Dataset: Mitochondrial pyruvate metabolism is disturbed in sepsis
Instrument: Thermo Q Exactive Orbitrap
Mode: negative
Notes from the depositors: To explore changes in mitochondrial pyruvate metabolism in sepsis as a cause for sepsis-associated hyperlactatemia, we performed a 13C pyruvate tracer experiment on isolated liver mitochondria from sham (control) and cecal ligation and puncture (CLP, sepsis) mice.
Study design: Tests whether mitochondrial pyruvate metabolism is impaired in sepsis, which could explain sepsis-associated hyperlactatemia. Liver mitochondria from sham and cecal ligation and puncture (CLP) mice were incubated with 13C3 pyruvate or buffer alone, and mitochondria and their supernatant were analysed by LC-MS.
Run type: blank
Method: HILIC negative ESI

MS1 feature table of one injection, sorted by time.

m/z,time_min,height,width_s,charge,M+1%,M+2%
115.921,8.02,7.8e6,2,-,-,-
115.921,8.07,8.3e6,2,-,-,-
113.024,8.09,2.8e6,5,-,-,-
354.175,8.11,4.0e5,208,-,-,-
318.227,8.12,1.2e6,82,-,-,-
209.004,8.16,3.9e5,208,-,-,-
345.274,8.16,3.7e5,64,-,-,-
141.018,8.18,7.3e5,20,-,-,-
346.294,8.21,3.4e5,55,-,-,-
158.119,8.25,6.5e6,99,-,-,-
115.921,8.26,9.9e6,12,-,-,-
240.121,8.32,5.9e5,79,-,-,-
159.122,8.32,5.7e5,84,-,-,-
280.167,8.32,5.5e5,79,-,-,-
217.899,8.32,4.0e5,80,-,-,-
174.947,8.36,4.6e5,127,-,-,-
178.973,8.37,1.8e6,78,-,-,-
115.921,8.39,1.1e7,7,-,-,-
301.129,8.39,4.3e5,101,-,-,-
156.999,8.40,4.7e5,85,-,-,-
202.145,8.40,3.7e5,36,-,-,-
214.900,8.41,4.3e5,92,-,-,-
338.199,8.42,4.4e5,109,-,-,-
301.126,8.42,3.5e5,95,-,-,-
234.872,8.45,1.1e6,61,-,-,-
186.885,8.45,4.7e5,130,-,-,-
401.129,8.47,9.7e5,85,-,-,-
202.026,8.47,4.9e5,80,-,-,-
238.869,8.48,1.2e6,60,-,-,-
237.871,8.48,1.1e6,61,-,-,-
172.134,8.48,8.3e5,37,-,-,-
234.981,8.49,3.4e5,25,-,-,-
115.921,8.50,1.3e7,12,-,-,-
300.126,8.50,3.7e6,128,-,-,-
113.024,8.50,3.5e6,27,-,-,-
134.895,8.50,5.8e5,20,-,-,-
191.984,8.50,4.7e5,140,-,-,-
287.993,8.53,4.1e5,99,-,-,-
223.020,8.56,2.4e6,81,-,-,-
213.908,8.56,2.0e6,154,-,-,-
240.870,8.56,1.8e6,58,-,-,-
290.952,8.56,1.1e6,118,-,-,-
283.027,8.56,7.3e5,65,-,-,-
236.870,8.56,6.2e5,65,-,-,-
317.980,8.56,5.2e5,90,-,-,-
203.023,8.56,5.1e5,74,-,-,-
234.970,8.56,4.0e5,9,-,-,-
261.028,8.56,4.0e5,35,-,-,-
217.003,8.56,8.9e6,142,1,7,-
201.025,8.56,3.5e6,189,-,-,-
242.872,8.56,6.9e5,55,-,-,-
334.079,8.56,4.3e5,82,-,-,-
155.002,8.57,1.4e7,415,1,2,1
172.958,8.58,1.6e6,70,-,-,-
295.910,8.58,6.9e5,102,-,-,-
236.992,8.58,5.0e5,92,-,-,-
237.977,8.58,4.6e5,161,-,-,-
481.982,8.58,3.5e5,33,-,-,-
237.950,8.59,9.4e5,35,-,-,-
305.022,8.59,7.6e5,55,-,-,-
239.871,8.59,6.7e5,53,-,-,-
194.906,8.59,3.6e5,25,-,-,-
188.018,8.59,3.5e5,31,-,-,-
99.009,8.60,1.9e6,126,-,-,-
91.921,8.61,3.5e5,157,-,-,-
173.104,8.62,4.1e5,18,-,-,-
113.024,8.63,2.7e6,9,-,-,-
114.934,8.63,2.0e6,86,-,-,-
118.927,8.63,1.2e6,60,-,-,-
161.914,8.63,7.6e5,32,-,-,-
234.969,8.63,4.7e5,65,-,-,-
435.946,8.63,3.8e5,123,-,-,-
273.950,8.63,3.5e5,28,-,-,-
209.953,8.63,3.2e5,70,-,-,-
238.948,8.67,5.6e5,40,-,-,-
143.021,8.67,4.1e5,71,-,-,-
271.939,8.68,5.9e6,158,-,-,-
393.962,8.68,4.9e5,43,-,-,-
399.979,8.69,1.4e6,89,-,-,-
398.981,8.69,1.2e6,96,-,-,-
240.968,8.69,8.1e5,152,-,-,-
276.985,8.69,3.8e5,59,-,-,-
115.921,8.70,1.3e7,12,-,-,-
191.947,8.70,1.6e6,22,-,-,-
190.949,8.70,1.5e6,23,-,-,-
207.952,8.70,7.9e5,167,-,-,-
205.963,8.70,6.0e5,68,-,-,-
90.924,8.70,4.3e5,73,-,-,-
344.972,8.70,4.0e5,33,-,-,-
355.931,8.70,3.4e5,84,-,-,-
212.910,8.71,1.0e6,140,-,-,-
270.942,8.71,9.8e5,156,-,-,-
204.965,8.71,6.4e5,93,-,-,-
211.919,8.71,5.0e5,158,-,-,-
106.919,8.71,3.2e5,66,-,-,-
218.980,8.72,1.8e6,60,-,-,-
156.991,8.72,9.0e5,89,-,-,-
335.077,8.73,8.5e5,73,-,-,-
192.945,8.73,5.8e5,24,-,-,-
345.970,8.73,4.2e5,21,-,-,-
300.983,8.73,3.8e5,47,-,-,-
177.958,8.73,3.4e5,127,-,-,-
317.975,8.74,9.8e6,109,1,8,-
316.977,8.74,6.2e6,125,-,-,-
318.973,8.74,2.3e6,129,-,-,-
99.009,8.74,1.7e6,5,-,-,-
299.005,8.74,1.2e6,91,-,-,-
175.962,8.74,7.6e5,138,-,-,-
233.994,8.74,6.5e5,36,-,-,-
279.001,8.74,5.8e5,39,-,-,-
301.980,8.74,4.8e5,33,-,-,-
199.028,8.74,4.4e5,39,-,-,-
320.950,8.74,4.2e5,28,-,-,-
361.003,8.74,3.9e5,35,-,-,-
319.952,8.74,3.6e5,28,-,-,-
176.960,8.74,3.5e5,48,-,-,-
208.950,8.75,6.8e6,157,-,-,-
238.968,8.75,2.9e6,175,-,-,-
156.001,8.75,7.6e5,88,-,-,-
263.968,8.75,7.4e5,35,-,-,-
222.953,8.75,5.4e5,107,-,-,-
192.955,8.75,5.0e5,34,-,-,-
400.976,8.75,4.7e5,98,-,-,-
214.906,8.75,3.7e5,137,-,-,-
320.970,8.75,3.7e5,99,-,-,-
239.945,8.75,3.6e5,41,-,-,-
219.978,8.76,1.7e6,36,-,-,-
221.955,8.76,9.1e5,136,-,-,-
89.926,8.76,8.2e5,163,-,-,-
220.976,8.76,6.3e5,67,-,-,-
411.934,8.76,6.2e5,40,-,-,-
412.932,8.76,4.5e5,161,-,-,-
264.965,8.76,4.3e5,28,-,-,-
249.952,8.76,3.8e5,9,-,-,-
202.949,8.76,3.3e5,93,-,-,-
368.152,8.77,1.3e6,11,-,-,-
223.950,8.77,4.3e5,128,-,-,-
99.009,8.78,1.8e6,2,-,-,-
262.970,8.78,9.9e5,80,-,-,-
90.934,8.78,3.5e5,171,-,-,-
291.988,8.79,4.9e5,47,-,-,-
249.977,8.79,3.7e5,181,-,-,-
127.001,8.81,5.7e6,224,1,3,-
288.217,8.81,3.3e5,124,-,-,-
318.227,8.82,5.2e6,82,1,15,-
304.212,8.82,1.3e6,7,1,17,-
153.924,8.83,4.0e5,8,-,-,-
293.931,8.84,1.3e6,32,-,-,-
212.926,8.84,7.6e5,7,-,-,-
300.138,8.84,3.7e5,9,-,-,-
124.895,8.84,3.4e5,6,-,-,-
187.885,8.85,2.2e6,6,-,-,-
189.882,8.85,1.3e6,6,-,-,-
298.141,8.85,9.7e5,9,-,-,-
270.139,8.85,6.0e5,5,-,-,-
212.928,8.85,5.1e5,8,-,-,-
272.136,8.85,4.2e5,5,-,-,-
127.874,8.85,3.9e5,5,-,-,-
211.929,8.86,6.9e6,9,1,5,31
210.931,8.86,2.7e6,8,-,-,-
294.183,8.86,1.2e6,8,-,-,-
163.840,8.86,6.3e5,5,-,-,-
214.924,8.86,4.7e5,8,-,-,-
296.180,8.86,3.6e5,6,-,-,-
321.230,8.87,9.4e5,9,-,-,-
295.928,8.87,4.8e5,9,-,-,-
199.019,8.87,3.5e5,16,-,-,-
330.131,8.87,3.3e5,10,-,-,-
197.022,8.88,1.2e6,14,-,-,-
130.957,8.88,7.8e5,8,-,-,-
165.837,8.88,5.9e5,5,-,-,-
128.871,8.88,5.7e5,6,-,-,-
292.095,8.88,4.7e5,9,-,-,-
248.954,8.88,4.3e5,18,-,-,-
116.972,8.89,1.7e6,10,-,-,-
194.095,8.89,1.3e6,137,-,-,-
184.906,8.89,6.5e5,10,-,-,-
125.892,8.89,4.6e5,8,-,-,-
115.921,8.90,1.0e7,3,-,-,-
215.032,8.90,5.4e5,8,-,-,-
118.969,8.90,5.3e5,9,-,-,-
196.092,8.90,5.0e5,62,-,-,-
232.087,8.90,4.1e5,5,-,-,-
195.934,8.90,3.7e5,25,-,-,-
346.294,8.91,7.7e5,10,-,-,-
160.999,8.91,4.6e5,17,-,-,-
72.993,8.92,2.2e6,139,-,-,-
154.996,8.93,6.9e5,150,-,-,-
99.009,8.94,1.8e6,10,-,-,-
338.141,8.98,6.0e5,86,-,-,-
232.996,8.98,5.0e5,80,-,-,-
87.009,8.99,1.5e7,40,-,-,-
147.020,8.99,1.1e6,459,-,-,-
167.035,9.00,7.8e5,92,-,-,-
146.046,9.01,1.9e6,153,-,-,-
115.921,9.02,1.5e7,11,-,-,-
99.009,9.02,2.0e6,7,-,-,-
138.074,9.03,2.6e6,12,-,-,-
221.083,9.03,9.8e5,12,-,-,-
138.077,9.03,7.4e5,11,-,-,-
123.009,9.03,6.8e5,268,-,-,-
137.068,9.03,5.2e5,12,-,-,-
167.035,9.06,7.3e5,2,-,-,-
265.092,9.06,3.2e5,290,-,-,-
195.051,9.07,4.1e5,78,-,-,-
171.028,9.08,1.7e6,93,-,-,-
99.009,9.09,1.9e6,6,-,-,-
132.030,9.11,4.3e5,119,-,-,-
127.997,9.12,3.4e5,120,-,-,-
345.274,9.13,7.5e5,84,-,-,-
158.893,9.15,9.5e5,20,-,-,-
229.070,9.17,3.4e5,60,-,-,-
183.066,9.18,1.5e6,105,-,-,-
164.072,9.19,4.4e5,232,-,-,-
305.022,9.20,6.1e5,92,-,-,-
173.104,9.24,3.8e5,107,-,-,-
188.129,9.25,5.1e5,172,-,-,-
183.066,9.29,1.5e6,4,-,-,-
155.035,9.29,5.4e5,79,-,-,-
159.103,9.41,4.5e6,242,-,-,-
204.904,9.41,1.4e6,131,-,-,-
110.025,9.41,1.0e6,205,-,-,-
100.004,9.41,7.4e5,252,-,-,-
199.022,9.41,6.9e5,52,-,-,-
127.015,9.41,6.0e5,190,-,-,-
219.899,9.41,3.3e5,74,-,-,-
174.113,9.42,1.9e6,300,-,-,-
158.893,9.42,1.1e6,17,-,-,-
202.903,9.42,1.1e6,129,-,-,-
162.020,9.42,9.8e5,356,-,-,-
119.025,9.42,4.2e5,290,-,-,-
163.004,9.42,3.9e5,137,-,-,-
236.870,9.43,6.8e5,107,-,-,-
78.959,9.44,1.9e6,107,-,-,-
240.870,9.45,1.7e6,131,-,-,-
156.005,9.45,3.3e5,190,-,-,-
239.871,9.46,6.8e5,109,-,-,-
128.108,9.46,3.8e5,246,-,-,-
136.991,9.47,3.7e5,165,-,-,-
96.970,9.50,9.6e6,113,-,-,-
160.893,9.50,2.1e6,166,-,-,-
99.009,9.50,2.0e6,27,-,-,-
161.894,9.50,1.2e6,152,-,-,-
139.038,9.50,1.0e6,54,-,-,-
193.035,9.50,3.2e5,136,-,-,-
128.035,9.51,2.6e6,263,-,-,-
137.024,9.51,1.5e6,241,-,-,-
169.062,9.51,1.2e6,213,-,-,-
136.040,9.51,1.2e6,410,-,-,-
201.904,9.51,9.5e5,123,-,-,-
105.019,9.51,9.4e5,171,-,-,-
198.905,9.51,9.0e5,122,-,-,-
220.898,9.51,6.9e5,112,-,-,-
218.898,9.51,4.6e5,106,-,-,-
171.020,9.51,3.6e5,272,-,-,-
237.871,9.53,1.2e6,116,-,-,-
302.232,9.54,1.7e6,253,-,-,-
155.035,9.55,5.0e5,3,-,-,-
146.966,9.55,3.3e5,8,-,-,-
240.124,9.55,3.3e5,63,-,-,-
274.129,9.57,7.6e5,94,-,-,-
201.957,9.57,4.6e5,195,-,-,-
146.966,9.59,3.3e5,2,-,-,-
203.904,9.62,6.1e5,114,-,-,-
310.105,9.63,5.7e5,81,-,-,-
209.045,9.63,4.6e5,154,-,-,-
214.900,9.63,4.2e5,102,-,-,-
122.025,9.64,7.6e6,151,-,-,-
157.012,9.64,1.6e6,99,-,-,-
213.077,9.64,8.3e5,128,-,-,-
234.975,9.65,1.4e7,36,-,-,-
167.035,9.65,9.5e5,139,-,-,-
120.038,9.65,5.5e5,148,-,-,-
149.024,9.65,4.9e5,256,-,-,-
222.901,9.65,3.2e5,79,-,-,-
196.069,9.65,3.2e5,275,-,-,-
158.893,9.66,1.0e6,16,-,-,-
146.966,9.66,4.6e5,3,-,-,-
217.899,9.66,4.4e5,94,-,-,-
324.176,9.70,3.5e5,48,-,-,-
238.869,9.72,1.2e6,124,-,-,-
92.975,9.72,4.7e5,161,-,-,-
146.966,9.76,5.1e5,7,-,-,-
118.933,9.76,3.3e5,126,-,-,-
206.967,9.78,4.1e5,82,-,-,-
156.895,9.79,1.9e6,168,-,-,-
164.895,9.79,1.3e6,139,-,-,-
158.893,9.79,1.1e6,9,-,-,-
173.093,9.79,3.3e5,146,-,-,-
226.144,9.80,9.9e6,223,-,-,-
146.966,9.81,5.1e5,12,-,-,-
240.124,9.81,3.5e5,12,-,-,-
186.046,9.86,3.7e5,119,-,-,-
159.894,9.88,2.1e6,152,-,-,-
234.872,9.89,1.1e6,128,-,-,-
242.872,9.89,7.0e5,114,-,-,-
206.906,9.89,6.1e5,124,-,-,-
171.030,9.90,1.2e6,105,-,-,-
134.895,9.90,4.4e5,71,-,-,-
160.106,9.90,4.0e5,166,-,-,-
213.038,9.91,1.6e6,100,-,-,-
201.038,9.91,6.4e5,95,-,-,-
229.069,9.91,3.8e5,66,-,-,-
181.051,9.92,9.8e5,258,-,-,-
346.222,9.93,3.2e5,72,-,-,-
130.944,9.94,1.0e7,64,-,-,-
169.051,9.94,1.2e6,177,-,-,-
158.893,9.94,9.8e5,3,-,-,-
199.061,9.94,6.7e5,272,-,-,-
240.124,9.95,3.6e5,5,-,-,-
95.025,9.95,3.6e5,416,-,-,-
117.929,9.96,4.9e6,186,-,-,-
251.014,9.96,6.8e5,127,-,-,-
146.054,9.96,3.5e5,187,-,-,-
199.022,9.98,7.1e5,18,-,-,-
200.903,10.01,5.7e5,121,-,-,-
240.123,10.01,3.2e5,3,-,-,-
111.009,10.03,2.6e6,232,-,-,-
183.066,10.03,1.6e6,46,-,-,-
185.007,10.03,8.2e5,108,-,-,-
123.028,10.03,5.0e5,168,-,-,-
205.050,10.03,3.6e5,291,-,-,-
119.035,10.04,1.2e7,120,-,-,-
144.967,10.04,5.9e5,66,-,-,-
184.007,10.04,5.0e5,177,-,-,-
353.160,10.04,4.1e5,15,-,-,-
165.019,10.04,3.3e5,171,-,-,-
232.118,10.07,3.8e5,394,-,-,-
170.911,10.08,5.9e5,230,-,-,-
183.066,10.09,1.5e6,2,-,-,-
155.035,10.09,5.9e5,45,-,-,-
353.159,10.09,4.0e5,3,-,-,-
141.019,10.09,3.7e5,13,-,-,-
240.123,10.09,3.7e5,6,-,-,-
185.043,10.12,5.6e6,123,-,-,-
162.893,10.12,3.2e6,167,-,-,-
176.909,10.12,1.0e6,273,-,-,-
158.893,10.12,1.0e6,5,-,-,-
267.045,10.12,4.5e5,103,-,-,-
175.910,10.12,3.9e5,210,-,-,-
240.124,10.14,3.6e5,5,-,-,-
210.090,10.15,8.8e5,130,-,-,-
199.022,10.15,6.0e5,25,-,-,-
142.944,10.15,3.2e5,164,-,-,-
212.087,10.15,3.2e5,126,-,-,-
134.025,10.19,4.4e5,449,-,-,-
112.004,10.19,3.6e5,246,-,-,-
158.893,10.22,9.9e5,15,-,-,-
199.059,10.22,7.8e5,77,-,-,-
117.056,10.24,8.5e6,84,-,-,-
227.148,10.24,1.3e6,194,-,-,-
134.054,10.24,3.4e5,177,-,-,-
145.062,10.25,1.4e6,168,-,-,-
174.908,10.25,6.6e5,229,-,-,-
173.909,10.25,5.9e5,285,-,-,-
94.981,10.30,3.6e6,184,-,-,-
147.030,10.30,7.8e5,138,-,-,-
183.066,10.32,1.7e6,11,-,-,-
240.124,10.32,3.8e5,6,-,-,-
155.035,10.37,6.1e5,6,-,-,-
143.991,10.38,1.9e6,121,-,-,-
178.911,10.38,3.8e5,212,-,-,-
104.043,10.39,1.7e6,156,-,-,-
188.018,10.40,7.5e5,82,-,-,-
240.123,10.42,3.5e5,8,-,-,-
98.025,10.44,1.0e6,200,-,-,-
146.966,10.45,8.7e5,20,-,-,-
294.110,10.47,3.3e5,165,-,-,-
155.035,10.49,6.6e5,6,-,-,-
186.150,10.49,4.9e5,168,-,-,-
324.176,10.53,3.4e5,56,-,-,-
234.134,10.54,2.0e6,196,-,-,-
223.061,10.56,1.9e6,249,1,12,-
177.056,10.56,8.3e5,199,-,-,-
115.040,10.57,1.0e7,177,-,-,-
131.035,10.57,7.6e6,138,-,-,-
133.051,10.57,6.3e6,202,-,-,-
151.040,10.57,3.1e6,361,-,-,-
195.066,10.57,3.0e6,373,-,-,-
125.024,10.57,1.9e6,375,-,-,-
183.066,10.57,1.8e6,9,-,-,-
165.056,10.57,1.5e6,294,-,-,-
139.040,10.57,1.0e6,252,-,-,-
193.050,10.57,8.3e5,220,-,-,-
130.051,10.57,7.3e5,276,-,-,-
249.061,10.57,3.5e5,65,-,-,-
199.022,10.59,5.6e5,49,-,-,-
240.124,10.60,4.5e5,26,-,-,-
183.066,10.61,1.6e6,9,-,-,-
155.035,10.61,6.4e5,7,-,-,-
118.059,10.61,5.2e5,101,-,-,-
161.914,10.65,1.5e6,76,-,-,-
158.893,10.65,9.3e5,94,-,-,-
174.020,10.68,4.5e5,391,-,-,-
116.927,10.73,8.1e5,7,-,-,-
182.996,10.73,6.0e5,69,-,-,-
119.035,10.74,9.3e6,81,-,-,-
122.025,10.74,6.4e6,121,-,-,-
146.966,10.74,1.1e6,13,-,-,-
124.984,10.74,4.4e5,50,-,-,-
